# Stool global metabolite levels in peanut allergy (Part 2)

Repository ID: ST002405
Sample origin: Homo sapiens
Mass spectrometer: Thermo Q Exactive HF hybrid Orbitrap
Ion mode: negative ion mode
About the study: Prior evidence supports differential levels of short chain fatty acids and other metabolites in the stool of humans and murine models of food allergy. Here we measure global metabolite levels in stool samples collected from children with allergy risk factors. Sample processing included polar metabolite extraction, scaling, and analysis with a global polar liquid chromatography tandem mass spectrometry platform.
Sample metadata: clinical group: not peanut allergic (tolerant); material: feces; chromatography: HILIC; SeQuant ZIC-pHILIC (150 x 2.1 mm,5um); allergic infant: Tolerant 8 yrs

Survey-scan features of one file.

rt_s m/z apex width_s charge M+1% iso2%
563 178.0716 1.6e5 17 - - -
563 176.0560 1.1e5 16 - - -
563 262.0932 8.9e4 50 - - -
564 115.0755 2.0e5 12 - - -
564 144.1024 5.4e4 12 - - -
564 201.1244 4.6e4 15 - - -
564 127.0392 4.6e4 12 - - -
566 159.0302 1.2e5 9 - - -
566 314.0731 1.1e5 25 - - -
566 186.0768 6.4e4 15 - - -
566 328.0885 5.5e4 12 - - -
566 256.0941 5.4e4 18 - - -
566 74.9896 5.3e4 10 - - -
566 185.0811 4.9e4 15 - - -
566 130.0603 4.6e4 25 - - -
567 154.0141 1.6e5 24 - - -
567 154.0615 1.5e5 16 - - -
567 128.0348 1.4e5 15 - - -
567 159.1021 1.3e5 6 - - -
567 145.0500 9.3e4 45 - - -
567 346.1621 8.7e4 21 - - -
567 173.0450 6.9e4 22 - - -
567 285.1090 6.9e4 14 - - -
567 360.1091 5.0e4 12 - - -
569 216.0986 2.9e5 18 - - -
569 323.0984 2.6e5 58 1 16 -
569 171.0407 2.6e5 15 - - -
569 120.0690 1.9e5 15 - - -
569 121.0287 1.2e5 40 - - -
569 111.0192 1.2e5 18 - - -
569 171.0659 1.2e5 30 - - -
569 177.0765 1.0e5 16 - - -
569 309.0219 8.9e4 17 - - -
569 414.1522 7.7e4 12 - - -
569 364.1251 7.4e4 18 - - -
569 311.1358 7.4e4 12 - - -
569 244.0936 7.4e4 14 - - -
569 143.0340 7.1e4 15 - - -
569 143.0345 6.8e4 18 - - -
569 238.1196 6.8e4 12 - - -
569 225.0078 6.5e4 7 - - -
569 310.0933 4.9e4 12 - - -
569 283.0934 4.5e4 27 - - -
570 91.0390 1.5e5 28 - - -
570 131.0342 8.4e4 12 - - -
570 199.0278 7.5e4 20 - - -
570 163.0396 6.8e4 14 - - -
570 87.0079 6.0e4 31 - - -
570 373.1727 5.8e4 27 - - -
570 113.0232 5.8e4 15 - - -
570 227.0382 5.7e4 16 - - -
570 222.0698 5.6e4 35 - - -
570 387.1887 5.4e4 30 - - -
570 170.9963 4.9e4 18 - - -
570 141.0549 4.8e4 6 - - -
572 180.0236 3.2e5 14 - - -
572 205.0825 3.1e5 15 - - -
572 121.5587 9.2e4 11 - - -
572 293.0513 6.6e4 15 - - -
572 306.1197 6.3e4 29 - - -
572 216.0513 5.7e4 18 - - -
572 225.0070 5.5e4 20 - - -
572 366.1154 5.1e4 13 - - -
573 303.1199 1.3e5 41 - - -
573 237.0614 1.3e5 19 - - -
573 236.0241 1.0e5 17 - - -
573 322.0859 8.1e4 12 - - -
573 122.0240 5.6e4 10 - - -
573 115.0394 5.3e4 11 - - -
573 401.1565 5.0e4 9 - - -
573 432.1515 4.9e4 14 - - -
575 361.1403 3.2e5 11 1 23 -
575 383.1223 3.1e5 13 1 19 -
575 309.0829 3.0e5 33 1 13 -
575 161.0450 1.7e5 36 - - -
575 303.0723 1.5e5 17 1 22 -
575 249.0616 1.5e5 59 - - -
575 295.1036 1.3e5 36 - - -
575 246.1094 1.2e5 17 - - -
575 250.0930 9.1e4 15 - - -
575 210.0769 8.8e4 24 - - -
575 168.0773 7.7e4 15 - - -
575 156.0774 7.5e4 15 - - -
575 201.0069 6.8e4 11 - - -
575 226.0718 6.4e4 17 - - -
575 239.0767 6.3e4 14 - - -
575 335.0983 5.8e4 17 - - -
575 223.0825 5.8e4 20 - - -
575 323.0617 5.6e4 24 - - -
575 302.1360 5.5e4 17 - - -
575 303.1454 5.5e4 13 - - -
575 200.0674 5.0e4 16 - - -
575 185.0120 4.9e4 11 - - -
575 332.1464 4.8e4 13 - - -
575 139.0506 4.8e4 32 - - -
575 270.0985 4.6e4 37 - - -
575 160.0973 4.5e4 9 - - -
575 260.1141 4.4e4 21 - - -
576 93.0335 1.7e5 80 - - -
576 143.1072 1.5e5 136 - - -
